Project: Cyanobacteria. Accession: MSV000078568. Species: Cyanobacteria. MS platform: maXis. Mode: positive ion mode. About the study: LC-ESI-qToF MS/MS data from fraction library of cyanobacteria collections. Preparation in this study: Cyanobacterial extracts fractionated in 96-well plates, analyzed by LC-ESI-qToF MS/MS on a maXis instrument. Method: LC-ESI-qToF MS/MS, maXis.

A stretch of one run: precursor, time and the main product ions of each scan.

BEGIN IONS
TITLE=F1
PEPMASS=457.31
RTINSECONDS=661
457.34 999
455.32 202
345.22 164
233.09 90
320.87 54
455.50 42
346.21 39
454.50 38
252.87 37
454.36 33
363.24 33
436.32 31
333.82 28
387.35 27
END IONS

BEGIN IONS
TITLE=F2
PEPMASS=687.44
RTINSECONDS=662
687.48 999
242.16 314
655.46 193
373.24 168
183.06 159
260.17 153
485.29 145
362.93 144
685.45 140
669.46 133
171.08 130
430.91 111
226.95 108
656.45 108
END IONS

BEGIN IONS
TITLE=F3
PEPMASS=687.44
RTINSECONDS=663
687.48 999
242.16 113
226.95 107
655.45 100
685.43 79
669.46 64
485.29 48
656.45 42
373.24 35
487.30 31
158.96 30
313.22 29
243.16 28
473.29 28
END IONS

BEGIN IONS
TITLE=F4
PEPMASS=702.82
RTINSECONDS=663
430.91 999
226.95 719
158.96 430
362.93 309
498.90 246
669.46 130
681.02 130
494.56 116
566.88 109
111.48 98
702.87 93
670.46 87
457.34 85
699.00 85
END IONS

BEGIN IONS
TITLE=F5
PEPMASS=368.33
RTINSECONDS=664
282.32 999
368.35 989
326.34 548
368.43 244
283.32 181
308.33 151
184.89 107
252.88 96
320.85 93
327.35 92
366.38 78
223.08 68
353.83 68
312.33 66
END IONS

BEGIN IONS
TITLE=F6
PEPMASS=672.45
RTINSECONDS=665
669.97 999
669.46 686
670.47 434
672.48 151
226.95 109
146.12 97
670.25 86
669.67 81
362.93 67
158.96 59
668.47 55
296.95 54
430.93 54
473.28 54
END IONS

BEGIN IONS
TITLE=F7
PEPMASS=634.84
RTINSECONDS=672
226.95 999
362.93 522
430.91 500
158.96 349
363.93 321
431.93 210
566.89 193
498.89 146
635.13 140
631.10 138
494.58 129
633.12 129
254.87 123
430.29 111
END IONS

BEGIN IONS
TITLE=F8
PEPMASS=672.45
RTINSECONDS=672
669.97 999
669.47 786
672.49 414
670.47 253
226.95 249
541.35 172
670.64 172
430.91 161
336.94 143
474.39 137
158.97 116
438.50 114
554.39 112
228.96 105
END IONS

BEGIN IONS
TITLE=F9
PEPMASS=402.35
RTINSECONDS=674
402.37 999
150.09 157
105.07 151
184.89 91
133.09 90
402.22 83
213.84 82
393.59 82
132.08 75
217.86 75
362.34 71
57.67 69
265.97 67
151.10 64
END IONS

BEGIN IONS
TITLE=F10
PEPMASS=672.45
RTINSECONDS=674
669.47 999
670.47 571
669.96 543
226.95 407
672.49 400
158.96 285
431.92 237
524.83 198
661.71 191
283.28 171
669.63 171
400.92 164
494.58 164
602.97 164
END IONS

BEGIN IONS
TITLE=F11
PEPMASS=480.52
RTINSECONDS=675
480.55 999
256.30 73
475.81 68
441.30 66
134.49 61
256.27 61
478.74 61
477.32 59
323.23 58
401.25 58
158.28 56
312.15 56
243.46 55
201.01 54
END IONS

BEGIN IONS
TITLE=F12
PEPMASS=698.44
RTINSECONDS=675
226.95 999
430.91 547
698.49 312
566.89 264
498.90 219
362.93 173
257.19 138
158.96 130
695.47 110
294.93 102
423.90 83
455.75 78
355.89 76
420.91 76
END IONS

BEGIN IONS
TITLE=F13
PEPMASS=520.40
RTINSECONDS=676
520.44 999
270.24 239
298.27 150
299.28 32
271.25 25
326.30 12
518.56 12
518.83 7
300.28 6
520.36 6
518.30 6
254.25 5
END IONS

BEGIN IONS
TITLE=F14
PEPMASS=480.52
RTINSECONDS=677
480.55 999
226.95 67
480.43 61
476.86 60
385.39 58
477.42 55
320.86 49
441.29 48
242.28 44
313.18 43
412.05 43
479.00 43
END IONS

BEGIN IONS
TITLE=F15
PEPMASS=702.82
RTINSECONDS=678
226.95 999
430.92 738
699.49 313
566.89 307
158.96 294
698.99 284
498.90 254
362.93 199
431.92 180
699.99 180
227.96 138
638.96 102
700.46 98
91.57 97
END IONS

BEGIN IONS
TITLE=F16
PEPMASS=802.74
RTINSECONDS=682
226.95 999
498.90 230
158.97 213
362.93 187
430.91 141
566.89 110
604.40 98
683.84 98
533.67 94
800.13 94
634.87 87
469.34 82
636.27 82
110.75 80
END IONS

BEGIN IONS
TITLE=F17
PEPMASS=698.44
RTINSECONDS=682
698.49 999
226.95 255
566.89 217
430.91 166
362.93 134
158.96 90
498.90 76
634.87 61
696.54 55
364.94 51
696.01 47
698.37 37
696.65 36
695.71 34
END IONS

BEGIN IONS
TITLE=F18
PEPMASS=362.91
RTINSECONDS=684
226.95 999
158.97 529
361.24 86
360.23 76
361.15 56
363.25 52
363.18 45
160.96 37
159.97 37
60.62 33
152.05 33
59.26 31
209.98 31
296.97 31
END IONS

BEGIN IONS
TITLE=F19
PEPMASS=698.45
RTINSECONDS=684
698.48 999
226.95 457
430.91 191
566.88 163
498.89 154
158.96 125
311.29 120
669.45 81
634.88 77
362.93 65
629.10 62
698.35 61
696.64 58
200.95 57
END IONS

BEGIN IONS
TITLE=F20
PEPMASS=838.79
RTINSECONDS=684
226.95 999
566.89 272
362.93 259
702.86 244
634.86 228
430.91 226
158.97 214
770.84 201
200.95 107
320.86 98
567.89 92
242.92 88
294.93 87
272.77 84
END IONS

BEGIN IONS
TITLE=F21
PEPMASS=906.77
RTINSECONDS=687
226.95 999
362.92 362
430.91 244
634.87 228
702.85 222
498.90 210
566.89 210
770.85 202
158.97 196
294.94 160
582.57 126
272.03 98
371.18 98
500.91 98
END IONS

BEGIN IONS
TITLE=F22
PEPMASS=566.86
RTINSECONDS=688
362.92 999
226.95 721
294.94 387
430.92 313
158.96 273
363.94 180
498.91 140
566.60 123
282.31 104
116.55 93
227.95 88
564.83 88
228.24 86
284.32 83
END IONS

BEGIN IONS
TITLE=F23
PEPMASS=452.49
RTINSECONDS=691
452.52 999
252.88 100
200.88 86
384.20 81
355.04 80
414.98 78
164.92 71
386.18 71
452.29 71
256.31 68
240.27 63
365.16 63
178.99 61
209.12 61
END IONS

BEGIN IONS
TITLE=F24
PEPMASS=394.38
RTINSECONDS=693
394.40 999
226.95 193
241.24 88
89.67 81
394.32 81
144.14 78
376.36 76
130.16 75
392.22 75
323.26 70
202.00 68
284.96 68
158.15 66
90.46 63
END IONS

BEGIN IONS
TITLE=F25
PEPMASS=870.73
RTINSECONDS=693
226.95 999
362.92 267
634.87 220
430.91 162
158.96 134
498.89 114
488.87 106
90.98 103
702.87 103
566.88 101
227.96 87
494.56 86
350.92 81
572.46 81
END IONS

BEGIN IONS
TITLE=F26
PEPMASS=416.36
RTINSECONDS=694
416.39 999
414.27 62
413.31 49
413.27 34
349.18 28
384.70 27
344.19 26
241.79 26
303.91 26
319.00 26
414.21 26
416.26 25
181.42 24
350.51 24
END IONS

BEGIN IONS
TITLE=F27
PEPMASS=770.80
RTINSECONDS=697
226.95 999
158.97 859
498.90 471
362.92 442
430.92 437
566.89 328
634.88 312
635.89 154
770.83 112
770.56 98
699.02 85
702.81 85
227.96 83
314.90 83
END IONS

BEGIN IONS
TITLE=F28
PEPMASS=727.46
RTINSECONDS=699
685.44 999
686.43 911
727.51 679
592.80 218
158.96 209
362.93 191
687.44 163
226.95 161
688.41 140
216.93 134
422.91 113
456.84 113
431.28 107
163.00 105
END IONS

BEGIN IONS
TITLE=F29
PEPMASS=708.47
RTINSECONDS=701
495.26 999
663.45 571
708.51 537
552.33 505
551.33 405
226.95 260
706.47 258
608.39 219
607.39 192
664.46 192
665.45 173
496.28 141
706.53 128
497.28 124
END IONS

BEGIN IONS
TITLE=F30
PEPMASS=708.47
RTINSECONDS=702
708.51 999
495.27 633
551.33 536
663.45 500
496.27 379
552.33 228
607.39 204
664.45 204
439.21 192
608.40 117
383.14 101
706.54 89
705.53 88
226.95 87
END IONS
